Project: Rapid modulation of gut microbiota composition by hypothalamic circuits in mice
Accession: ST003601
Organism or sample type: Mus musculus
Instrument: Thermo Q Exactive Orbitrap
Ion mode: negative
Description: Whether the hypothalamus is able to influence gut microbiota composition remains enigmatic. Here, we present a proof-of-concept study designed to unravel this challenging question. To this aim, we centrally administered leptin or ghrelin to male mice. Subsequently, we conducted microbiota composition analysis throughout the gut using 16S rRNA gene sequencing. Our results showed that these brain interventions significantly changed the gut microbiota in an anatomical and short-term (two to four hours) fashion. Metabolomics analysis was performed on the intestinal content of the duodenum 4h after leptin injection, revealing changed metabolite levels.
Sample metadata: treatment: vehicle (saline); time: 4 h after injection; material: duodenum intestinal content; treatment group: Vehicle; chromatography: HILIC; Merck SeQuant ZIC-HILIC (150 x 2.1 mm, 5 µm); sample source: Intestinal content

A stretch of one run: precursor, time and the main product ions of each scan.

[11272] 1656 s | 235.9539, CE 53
61.9884,100.0
73.2892,4.0
74.3892,4.4
76.1893,4.0
94.3390,4.2
148.6195,4.1
179.8121,4.4

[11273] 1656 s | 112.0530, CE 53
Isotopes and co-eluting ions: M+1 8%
56.0778,10.9
68.9960,12.4
91.9918,25.6
112.0532,100.0

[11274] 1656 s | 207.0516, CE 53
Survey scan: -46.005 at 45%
61.9884,100.0
90.6162,11.8
173.1066,13.9

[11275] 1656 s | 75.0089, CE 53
56.4973,11.5
75.0092,100.0

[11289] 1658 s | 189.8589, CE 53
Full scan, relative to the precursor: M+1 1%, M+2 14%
61.9883,100.0
143.8665,59.3
161.8771,40.1
189.8596,4.9

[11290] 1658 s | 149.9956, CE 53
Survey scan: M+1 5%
55.0634,23.2
57.9916,24.8
106.0062,32.1
149.9959,100.0

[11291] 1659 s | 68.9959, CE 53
52.7362,87.5
55.7038,92.0
58.4890,86.4
59.6116,100.0
60.2395,92.6
66.2747,91.1

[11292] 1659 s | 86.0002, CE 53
71.6633,9.1
76.0888,8.6
86.0000,100.0

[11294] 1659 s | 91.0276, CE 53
53.6545,83.8
62.6281,89.9
64.3979,100.0
77.6030,96.8

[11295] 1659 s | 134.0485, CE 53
91.9891,40.2
91.9941,15.7
107.0379,44.1
134.0485,100.0

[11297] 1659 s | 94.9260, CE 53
57.5177,80.5
57.6362,84.8
91.9904,100.0

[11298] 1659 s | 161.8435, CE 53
69.0222,14.1
91.9927,20.5
143.8665,100.0
161.8429,21.0

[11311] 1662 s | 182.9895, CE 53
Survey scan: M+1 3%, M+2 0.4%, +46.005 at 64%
68.9958,100.0
112.9871,25.7

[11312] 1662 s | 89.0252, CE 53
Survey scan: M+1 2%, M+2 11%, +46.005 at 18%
52.4064,2.6
54.6358,3.0
71.0140,3.4
87.0097,3.5
89.0251,100.0

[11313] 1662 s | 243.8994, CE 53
61.9884,100.0
91.9908,5.4
243.8994,4.9

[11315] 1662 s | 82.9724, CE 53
51.1941,72.9
67.2042,85.1
69.9606,87.9
71.7291,78.2
76.7552,100.0

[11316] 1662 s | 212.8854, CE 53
61.9885,85.4
106.1327,12.9
120.9003,100.0
198.7878,15.3

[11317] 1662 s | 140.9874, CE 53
57.2796,56.2
63.1488,54.4
65.5413,57.5
73.4749,57.2
82.7839,63.1
91.9883,100.0
91.9929,93.8
101.6495,69.1
113.4635,71.2

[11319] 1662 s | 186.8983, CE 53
61.9883,100.0
71.0608,5.1
100.8734,6.3
122.8959,37.3
186.8997,9.1

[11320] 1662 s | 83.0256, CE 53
58.0709,14.7
72.9844,15.8
83.0257,100.0

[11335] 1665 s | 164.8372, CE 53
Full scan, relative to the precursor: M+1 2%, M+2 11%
58.8887,4.7
61.9884,8.7
138.9037,5.3
145.0695,6.0
164.8374,100.0

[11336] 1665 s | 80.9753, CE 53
52.7116,82.8
52.8841,85.6
54.5306,100.0
58.6545,77.6
60.5083,87.2
61.7963,91.9
62.5590,99.2
69.8657,92.6

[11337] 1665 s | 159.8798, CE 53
60.9460,9.7
61.9885,57.0
63.9281,8.8
91.9908,15.9
141.8697,100.0
159.8800,72.5

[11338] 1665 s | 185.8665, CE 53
57.9756,10.5
61.9883,100.0
91.9901,9.9
139.8744,52.7
157.8846,33.7

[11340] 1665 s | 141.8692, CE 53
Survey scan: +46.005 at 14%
57.6777,41.3
60.4902,45.0
62.8207,47.6
70.5369,45.8
83.0057,44.6
91.9874,45.6
91.9921,100.0
113.2425,50.8

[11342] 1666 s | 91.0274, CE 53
58.8133,76.4
61.5935,91.1
71.3239,80.8
76.1577,100.0
88.9235,96.7

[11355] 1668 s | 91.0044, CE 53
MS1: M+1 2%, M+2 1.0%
53.3371,82.8
70.3676,100.0
73.2138,90.9
80.3023,91.8

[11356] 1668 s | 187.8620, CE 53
61.9883,100.0
141.8694,72.9
159.8800,46.2
187.8619,8.1

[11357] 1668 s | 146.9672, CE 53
61.9883,100.0

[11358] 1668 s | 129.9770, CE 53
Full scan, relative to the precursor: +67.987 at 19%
61.9883,100.0

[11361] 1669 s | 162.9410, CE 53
61.9884,100.0
91.9900,5.4

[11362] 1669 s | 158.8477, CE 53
57.7189,22.8
70.8436,22.8
72.0041,25.2
75.7443,25.9
92.3895,27.5
103.2613,27.7
150.7560,24.9
158.8479,100.0

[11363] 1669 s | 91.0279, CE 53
77.9738,100.0

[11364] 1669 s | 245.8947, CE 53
61.9883,100.0

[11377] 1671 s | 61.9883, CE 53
61.9884,100.0

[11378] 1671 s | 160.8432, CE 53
51.2891,1.6
59.0279,1.7
60.4602,1.4
83.6035,2.0
146.1065,2.1
160.8434,100.0

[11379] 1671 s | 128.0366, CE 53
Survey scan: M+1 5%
51.6958,7.4
56.7813,8.0
56.8066,8.7
88.8939,8.6
91.9910,22.1
93.8135,10.5
128.0367,100.0

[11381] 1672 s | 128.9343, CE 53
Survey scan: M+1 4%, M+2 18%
51.4406,11.0
57.2680,12.9
57.8865,13.7
63.4407,12.3
65.5605,11.5
84.9437,100.0
87.8238,15.2

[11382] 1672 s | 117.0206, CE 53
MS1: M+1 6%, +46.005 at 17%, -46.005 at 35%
60.0542,10.7
73.0297,100.0
96.8529,10.7
99.9268,63.8
117.0210,22.5

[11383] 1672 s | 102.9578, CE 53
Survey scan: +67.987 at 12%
61.9885,55.3
63.1391,44.4
91.9901,100.0

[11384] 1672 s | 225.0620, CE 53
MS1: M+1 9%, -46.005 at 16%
61.9884,100.0
87.9260,50.2
91.9899,33.4
104.9294,83.2

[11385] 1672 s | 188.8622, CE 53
52.9613,7.3
61.9884,100.0
74.0088,7.8
107.0645,9.1
142.8701,24.1
160.8808,18.1

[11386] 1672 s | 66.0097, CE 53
62.9551,2.0
66.0098,100.0

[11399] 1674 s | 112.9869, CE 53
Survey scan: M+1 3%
68.9959,100.0

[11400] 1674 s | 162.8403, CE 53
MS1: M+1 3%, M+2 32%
61.9883,36.6
64.1934,1.6
79.1977,1.6
108.9478,1.9
162.8405,100.0

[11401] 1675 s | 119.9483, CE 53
61.9884,100.0

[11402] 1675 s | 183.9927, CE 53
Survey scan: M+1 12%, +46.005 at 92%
57.9757,11.9
68.9958,100.0
69.9992,48.0
112.9869,10.0
113.9902,23.2
116.0874,4.1
155.9797,4.2

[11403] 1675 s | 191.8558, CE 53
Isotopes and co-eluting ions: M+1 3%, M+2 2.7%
61.9883,100.0
91.9912,9.8
142.8900,4.3
143.0216,4.6
145.8635,61.6
163.8741,29.3
191.8577,5.2

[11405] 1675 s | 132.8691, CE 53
68.9958,100.0
71.0141,24.3
91.9910,14.3
96.0741,7.7
112.9868,17.7
115.0050,24.3
132.8694,80.1

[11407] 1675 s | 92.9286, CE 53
65.0147,100.0
92.9289,98.7

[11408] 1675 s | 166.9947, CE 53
67.0007,18.7
68.9959,100.0
91.9910,33.4
96.9808,18.4
103.9412,19.5
119.8853,19.9
128.9447,23.6
130.1557,19.8
